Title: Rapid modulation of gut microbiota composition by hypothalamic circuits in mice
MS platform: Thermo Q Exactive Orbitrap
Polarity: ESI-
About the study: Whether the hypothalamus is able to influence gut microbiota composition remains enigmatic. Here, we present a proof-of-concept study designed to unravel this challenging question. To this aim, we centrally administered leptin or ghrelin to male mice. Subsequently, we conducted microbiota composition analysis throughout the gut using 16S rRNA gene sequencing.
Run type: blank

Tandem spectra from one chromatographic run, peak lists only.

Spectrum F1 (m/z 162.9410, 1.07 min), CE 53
Vs >50%:
61.988
W <4%:
91.990, 105.139, 124.972

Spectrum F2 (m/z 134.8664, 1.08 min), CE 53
Vs >50%:
134.867
S 15-50%:
65.015, 92.026, 99.927
M 4-15%:
66.978, 96.108

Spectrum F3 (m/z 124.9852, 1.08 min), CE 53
Vs >50%:
61.988
W <4%:
54.517, 63.724, 66.616, 68.400, 68.971, 69.445, 75.379, 79.421, 110.612

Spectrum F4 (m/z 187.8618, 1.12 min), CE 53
Vs >50%:
61.988
S 15-50%:
91.990, 95.108, 141.869, 142.880
M 4-15%:
59.037

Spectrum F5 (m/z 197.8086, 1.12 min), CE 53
Vs >50%:
91.992, 162.841
S 15-50%:
54.905, 64.060, 65.068, 81.963, 190.085

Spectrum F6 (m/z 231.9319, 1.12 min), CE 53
Vs >50%:
61.988
S 15-50%:
99.927
M 4-15%:
83.972, 95.952, 100.937, 105.920, 134.053, 141.014

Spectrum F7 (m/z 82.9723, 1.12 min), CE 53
Vs >50%:
52.687, 55.188, 64.946, 78.465

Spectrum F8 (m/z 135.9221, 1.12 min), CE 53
Vs >50%:
61.988
M 4-15%:
97.842, 98.517, 105.308, 119.818

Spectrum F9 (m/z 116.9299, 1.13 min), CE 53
Vs >50%:
73.030, 99.927, 116.930
M 4-15%:
102.949

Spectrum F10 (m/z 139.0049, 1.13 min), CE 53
Vs >50%:
55.019, 91.992
S 15-50%:
70.165, 79.712, 81.405, 83.793

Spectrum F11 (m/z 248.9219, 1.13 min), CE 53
Vs >50%:
55.647, 73.203, 75.662, 77.460, 91.991, 92.230, 102.453

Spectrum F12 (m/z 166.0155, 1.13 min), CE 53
Vs >50%:
91.990, 95.016, 148.952, 161.191

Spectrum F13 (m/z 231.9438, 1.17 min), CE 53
Vs >50%:
61.988
S 15-50%:
99.927
M 4-15%:
76.105, 91.992, 104.883, 133.102

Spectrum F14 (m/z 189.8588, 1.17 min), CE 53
Vs >50%:
61.988
S 15-50%:
82.991, 91.992, 100.908, 116.943, 157.873

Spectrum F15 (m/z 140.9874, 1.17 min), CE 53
Vs >50%:
50.600, 57.961, 70.546, 82.794, 91.990, 96.194, 113.606

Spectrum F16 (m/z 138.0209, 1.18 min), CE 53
Vs >50%:
108.023, 138.021
S 15-50%:
77.958, 91.991, 123.163

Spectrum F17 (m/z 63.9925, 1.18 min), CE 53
Vs >50%:
63.993
W <4%:
52.953, 56.564, 56.687, 57.042

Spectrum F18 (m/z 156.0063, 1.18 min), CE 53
Vs >50%:
85.005, 87.941, 91.990, 97.998, 105.897, 135.921

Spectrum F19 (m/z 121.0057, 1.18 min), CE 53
Vs >50%:
65.999, 79.958, 107.111, 108.024

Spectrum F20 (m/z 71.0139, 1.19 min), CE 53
Vs >50%:
71.014
S 15-50%:
68.240

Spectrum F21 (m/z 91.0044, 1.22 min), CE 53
Vs >50%:
56.755, 61.393, 69.156, 80.327

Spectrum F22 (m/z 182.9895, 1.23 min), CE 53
Vs >50%:
68.996
S 15-50%:
112.987
W <4%:
50.003, 61.988, 91.991

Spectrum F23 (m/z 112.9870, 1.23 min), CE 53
Vs >50%:
68.996
M 4-15%:
95.954
W <4%:
52.961, 68.878, 110.063, 112.988

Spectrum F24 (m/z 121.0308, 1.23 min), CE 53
Vs >50%:
65.999, 121.031
S 15-50%:
59.894, 69.923, 70.904

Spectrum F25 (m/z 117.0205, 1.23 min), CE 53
Vs >50%:
66.010, 91.990
S 15-50%:
91.028, 92.101, 100.927

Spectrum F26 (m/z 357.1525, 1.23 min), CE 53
Vs >50%:
61.988
M 4-15%:
52.159, 53.965, 65.274, 65.539, 69.311, 172.916, 186.632, 263.613

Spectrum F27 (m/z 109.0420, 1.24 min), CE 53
Vs >50%:
61.492, 90.271, 91.992
S 15-50%:
59.521

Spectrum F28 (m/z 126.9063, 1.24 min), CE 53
Vs >50%:
82.946, 126.906
M 4-15%:
55.406, 58.350, 65.728

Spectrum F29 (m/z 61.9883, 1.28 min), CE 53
Vs >50%:
61.988

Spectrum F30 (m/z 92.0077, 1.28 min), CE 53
Vs >50%:
55.331, 60.422, 70.079, 86.674

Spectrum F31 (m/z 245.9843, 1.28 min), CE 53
Vs >50%:
61.988
W <4%:
68.996

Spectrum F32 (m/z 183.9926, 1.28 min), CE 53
Vs >50%:
68.996
S 15-50%:
69.999, 113.990
M 4-15%:
112.987

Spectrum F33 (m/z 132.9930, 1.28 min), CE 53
Vs >50%:
68.996
M 4-15%:
91.991, 112.987
W <4%:
69.966, 76.899, 131.147

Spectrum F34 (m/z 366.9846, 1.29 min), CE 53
Vs >50%:
68.996
S 15-50%:
112.987
M 4-15%:
182.989
W <4%:
91.991, 94.018, 101.094, 141.032, 328.974

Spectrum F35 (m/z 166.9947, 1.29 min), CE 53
Vs >50%:
68.996
M 4-15%:
91.991, 166.997
W <4%:
52.973

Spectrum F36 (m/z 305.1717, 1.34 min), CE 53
Vs >50%:
61.988, 67.210, 89.801, 93.810
S 15-50%:
52.555, 58.280, 71.568, 73.439

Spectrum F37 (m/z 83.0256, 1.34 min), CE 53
Vs >50%:
83.026
W <4%:
56.001, 68.002, 77.997

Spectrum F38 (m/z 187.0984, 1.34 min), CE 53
Vs >50%:
125.099, 187.100
S 15-50%:
91.991, 97.067
M 4-15%:
69.915, 182.862

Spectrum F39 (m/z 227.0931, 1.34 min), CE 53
Vs >50%:
139.114
S 15-50%:
97.983, 138.097, 176.228, 220.905

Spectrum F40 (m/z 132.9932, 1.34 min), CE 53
Vs >50%:
71.412, 75.069, 90.010, 108.384, 130.982
S 15-50%:
51.558

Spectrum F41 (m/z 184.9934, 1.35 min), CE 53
Vs >50%:
68.996
M 4-15%:
53.027, 91.990, 114.991

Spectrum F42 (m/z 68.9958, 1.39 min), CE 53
Vs >50%:
52.245, 54.446, 55.420

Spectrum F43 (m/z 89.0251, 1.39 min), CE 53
Vs >50%:
89.025
M 4-15%:
59.599

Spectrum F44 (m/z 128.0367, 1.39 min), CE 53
Vs >50%:
128.037
M 4-15%:
63.310, 103.858

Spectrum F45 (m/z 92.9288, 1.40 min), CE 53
Vs >50%:
92.929
S 15-50%:
53.698, 55.589, 59.103
M 4-15%:
53.750

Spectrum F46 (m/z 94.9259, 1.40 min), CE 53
Vs >50%:
94.926
S 15-50%:
50.396, 58.143, 61.972, 69.757, 70.055, 71.704

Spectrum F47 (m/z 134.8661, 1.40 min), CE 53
Vs >50%:
134.867
S 15-50%:
65.015, 92.026, 99.927
M 4-15%:
69.025

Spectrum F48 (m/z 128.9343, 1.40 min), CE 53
Vs >50%:
84.944
S 15-50%:
51.197, 62.846, 66.610, 79.800, 90.248, 99.927, 124.996

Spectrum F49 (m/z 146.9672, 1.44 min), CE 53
Vs >50%:
61.988
M 4-15%:
62.244, 81.736, 91.993, 113.248

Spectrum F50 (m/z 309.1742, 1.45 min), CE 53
Vs >50%:
96.961
S 15-50%:
79.958, 95.953, 309.175
W <4%:
80.966, 91.992, 122.977, 138.972

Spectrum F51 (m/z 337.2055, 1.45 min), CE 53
Vs >50%:
96.961
S 15-50%:
79.958, 95.953, 337.206
M 4-15%:
50.972, 59.085, 77.019, 195.034, 327.075, 331.017

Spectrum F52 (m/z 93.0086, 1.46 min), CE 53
Vs >50%:
65.015, 93.010
S 15-50%:
64.007, 65.999
M 4-15%:
66.010

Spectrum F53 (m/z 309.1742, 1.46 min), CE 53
Vs >50%:
79.958, 96.961
S 15-50%:
95.953
M 4-15%:
51.015, 91.988, 91.993, 95.065

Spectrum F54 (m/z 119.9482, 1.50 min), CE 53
Vs >50%:
61.988
S 15-50%:
58.388, 59.667, 67.931, 74.563, 77.609, 88.059, 111.457

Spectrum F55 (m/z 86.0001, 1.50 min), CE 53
Vs >50%:
86.000
W <4%:
55.007

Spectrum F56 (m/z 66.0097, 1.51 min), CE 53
Vs >50%:
66.010

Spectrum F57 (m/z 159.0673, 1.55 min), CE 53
Vs >50%:
53.562, 67.934, 81.767, 91.992, 96.253, 98.126, 108.425, 128.386, 133.385

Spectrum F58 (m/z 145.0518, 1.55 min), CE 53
Vs >50%:
99.927, 115.922
S 15-50%:
100.935
M 4-15%:
90.976, 91.992

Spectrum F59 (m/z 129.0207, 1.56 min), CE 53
Vs >50%:
85.030
S 15-50%:
129.021
M 4-15%:
84.944
W <4%:
91.990, 111.106

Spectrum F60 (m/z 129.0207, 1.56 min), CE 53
Vs >50%:
87.046
S 15-50%:
64.882, 91.990, 114.008

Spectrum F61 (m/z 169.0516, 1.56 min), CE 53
Vs >50%:
62.903, 67.019, 83.015, 91.991, 169.052

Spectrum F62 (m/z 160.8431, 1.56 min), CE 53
Vs >50%:
160.843
S 15-50%:
71.923, 72.002, 128.001, 144.176

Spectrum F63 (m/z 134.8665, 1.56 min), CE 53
Vs >50%:
134.867
S 15-50%:
92.026, 99.927
M 4-15%:
65.015, 66.010, 89.881, 127.169

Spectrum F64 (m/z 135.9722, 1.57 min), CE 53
Vs >50%:
61.988
S 15-50%:
91.992, 135.973
M 4-15%:
99.904, 126.827

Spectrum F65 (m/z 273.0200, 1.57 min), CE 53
Vs >50%:
68.996
S 15-50%:
89.025, 91.991
M 4-15%:
136.925

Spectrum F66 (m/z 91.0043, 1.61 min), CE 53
Vs >50%:
59.879, 80.586, 82.537

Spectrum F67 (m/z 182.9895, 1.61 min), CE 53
Vs >50%:
68.996
S 15-50%:
112.987

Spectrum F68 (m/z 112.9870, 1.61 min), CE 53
Vs >50%:
68.996
W <4%:
112.987

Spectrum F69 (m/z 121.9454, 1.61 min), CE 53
Vs >50%:
61.988
M 4-15%:
110.361
W <4%:
63.989, 97.778

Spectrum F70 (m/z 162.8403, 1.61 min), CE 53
Vs >50%:
61.988
S 15-50%:
162.841
M 4-15%:
50.350, 51.361, 53.217, 67.110, 93.777, 133.995, 141.266

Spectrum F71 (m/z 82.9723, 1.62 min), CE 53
Vs >50%:
56.635

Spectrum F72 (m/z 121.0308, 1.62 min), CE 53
Vs >50%:
66.165, 103.861, 121.031

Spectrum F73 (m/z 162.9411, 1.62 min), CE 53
Vs >50%:
61.988
M 4-15%:
91.990, 131.057

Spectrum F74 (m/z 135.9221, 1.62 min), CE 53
Vs >50%:
61.988
M 4-15%:
53.588, 54.744, 65.494, 68.123, 80.343, 88.453

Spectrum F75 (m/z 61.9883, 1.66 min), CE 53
Vs >50%:
61.988

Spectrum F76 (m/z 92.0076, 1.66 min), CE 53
Vs >50%:
53.140, 60.882, 74.705, 78.667

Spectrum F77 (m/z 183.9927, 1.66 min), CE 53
Vs >50%:
68.996, 69.999
S 15-50%:
113.990
M 4-15%:
91.991, 112.987

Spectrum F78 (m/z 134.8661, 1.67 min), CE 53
Vs >50%:
134.867
S 15-50%:
92.026, 99.927
M 4-15%:
64.998

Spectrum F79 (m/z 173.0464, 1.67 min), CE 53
Vs >50%:
51.608, 79.633, 91.990
S 15-50%:
51.262, 51.557

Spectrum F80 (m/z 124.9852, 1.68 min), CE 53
Vs >50%:
61.988
M 4-15%:
59.672, 65.835, 76.447, 84.287, 91.992, 96.961, 106.668

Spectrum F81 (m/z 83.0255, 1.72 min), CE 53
Vs >50%:
83.026
M 4-15%:
62.046, 62.577, 64.271, 71.209, 71.648, 73.638

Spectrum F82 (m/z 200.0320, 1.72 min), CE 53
Vs >50%:
61.988
M 4-15%:
93.047
W <4%:
137.038, 156.135, 162.841

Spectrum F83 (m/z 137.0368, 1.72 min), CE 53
Vs >50%:
61.988, 94.050
S 15-50%:
67.038, 91.992, 93.047, 94.044
M 4-15%:
54.017, 107.868

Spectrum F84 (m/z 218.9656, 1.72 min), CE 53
Vs >50%:
68.996
S 15-50%:
91.991, 112.988, 115.016
M 4-15%:
73.966

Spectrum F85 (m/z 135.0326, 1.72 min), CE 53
Vs >50%:
92.026, 99.927, 135.033
S 15-50%:
54.054, 62.990, 65.014, 77.874, 91.991

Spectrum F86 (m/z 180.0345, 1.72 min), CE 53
Vs >50%:
79.958
S 15-50%:
61.988
M 4-15%:
80.036, 91.992, 143.179

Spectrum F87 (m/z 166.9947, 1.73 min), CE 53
Vs >50%:
68.996
S 15-50%:
54.650, 91.989, 97.546, 104.059

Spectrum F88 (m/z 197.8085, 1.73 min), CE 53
Vs >50%:
91.992, 162.841
S 15-50%:
61.988, 90.949, 158.067, 160.843, 176.903

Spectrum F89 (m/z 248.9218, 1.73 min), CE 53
Vs >50%:
91.992, 99.927
S 15-50%:
76.657, 91.321, 94.153, 119.758, 139.154, 161.410, 187.720, 228.516

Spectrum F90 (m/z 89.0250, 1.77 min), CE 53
Vs >50%:
89.025
M 4-15%:
57.318, 61.846, 64.569, 68.486, 68.656, 72.340, 86.396

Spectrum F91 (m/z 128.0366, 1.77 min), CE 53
Vs >50%:
128.037
M 4-15%:
52.261, 67.416, 74.111, 79.261, 100.178, 101.253

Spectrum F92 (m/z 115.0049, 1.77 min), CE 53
Vs >50%:
71.014
M 4-15%:
115.005
W <4%:
53.566, 56.361

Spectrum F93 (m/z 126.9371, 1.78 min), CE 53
Vs >50%:
82.947
M 4-15%:
66.970, 122.006

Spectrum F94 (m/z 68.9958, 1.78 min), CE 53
Vs >50%:
66.201

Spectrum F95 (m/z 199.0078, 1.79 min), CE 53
Vs >50%:
79.958
S 15-50%:
93.036, 135.047, 199.009
M 4-15%:
91.990, 136.087

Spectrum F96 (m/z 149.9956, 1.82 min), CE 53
Vs >50%:
149.996
S 15-50%:
51.725, 91.990, 93.701, 106.006, 126.461, 145.379
M 4-15%:
54.273

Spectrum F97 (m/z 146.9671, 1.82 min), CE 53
Vs >50%:
61.988

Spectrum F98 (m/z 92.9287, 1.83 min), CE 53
Vs >50%:
65.015, 92.929
S 15-50%:
64.007, 65.999, 81.974

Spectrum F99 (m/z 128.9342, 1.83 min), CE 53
Vs >50%:
84.944
S 15-50%:
52.439, 59.354, 100.487, 110.735

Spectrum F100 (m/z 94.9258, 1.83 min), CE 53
Vs >50%:
56.585, 91.990, 94.926
S 15-50%:
74.464

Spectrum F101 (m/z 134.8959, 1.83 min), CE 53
Vs >50%:
92.026, 99.927, 134.896
S 15-50%:
65.015

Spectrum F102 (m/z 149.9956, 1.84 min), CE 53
Vs >50%:
60.079, 81.845, 85.557, 93.162

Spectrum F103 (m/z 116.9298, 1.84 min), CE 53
Vs >50%:
73.030, 99.927, 116.930
M 4-15%:
88.866, 91.990

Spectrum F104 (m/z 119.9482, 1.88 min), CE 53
Vs >50%:
61.988
W <4%:
56.006, 91.348, 94.466, 97.979

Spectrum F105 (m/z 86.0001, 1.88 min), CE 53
Vs >50%:
86.000
M 4-15%:
53.254, 53.406, 56.066, 57.907, 59.474, 73.775, 76.262

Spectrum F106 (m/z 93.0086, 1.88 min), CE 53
Vs >50%:
65.015, 93.010
S 15-50%:
65.999

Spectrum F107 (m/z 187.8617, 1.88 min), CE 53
Vs >50%:
61.988, 141.869
S 15-50%:
54.927, 78.916, 89.115, 91.988, 91.993, 119.072, 121.143, 154.040

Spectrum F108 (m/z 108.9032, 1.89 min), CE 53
Vs >50%:
91.990, 97.406
S 15-50%:
52.185, 64.952, 67.826, 74.338

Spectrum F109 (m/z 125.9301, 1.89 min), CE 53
Vs >50%:
51.836, 65.225, 65.999, 96.995, 100.295, 110.373, 125.930
S 15-50%:
57.194

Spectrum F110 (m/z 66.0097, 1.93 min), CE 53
Vs >50%:
66.010
W <4%:
52.484

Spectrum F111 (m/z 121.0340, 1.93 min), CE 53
Vs >50%:
76.040
S 15-50%:
81.301, 89.283, 91.989, 121.034

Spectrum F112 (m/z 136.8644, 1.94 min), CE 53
Vs >50%:
136.864
S 15-50%:
65.014, 65.999, 91.991

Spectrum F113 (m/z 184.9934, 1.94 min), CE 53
Vs >50%:
68.996
S 15-50%:
62.551, 85.308, 92.489, 93.467, 114.992, 120.448, 146.484, 158.315

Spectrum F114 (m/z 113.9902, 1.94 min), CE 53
Vs >50%:
68.996, 69.999, 91.991
S 15-50%:
106.083

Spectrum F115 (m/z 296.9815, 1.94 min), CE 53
Vs >50%:
68.996
S 15-50%:
91.990, 111.968, 119.052, 144.872, 177.025, 183.014

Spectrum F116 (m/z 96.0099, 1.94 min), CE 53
Vs >50%:
68.014
S 15-50%:
50.003, 91.990, 96.010
M 4-15%:
60.008

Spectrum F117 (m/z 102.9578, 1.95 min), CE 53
Vs >50%:
59.014, 61.988
S 15-50%:
80.244, 82.519, 85.998, 88.377

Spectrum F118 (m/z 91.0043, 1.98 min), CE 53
Vs >50%:
62.938, 74.064, 78.009, 78.079, 79.096, 80.008, 82.040, 84.989, 86.021, 88.927
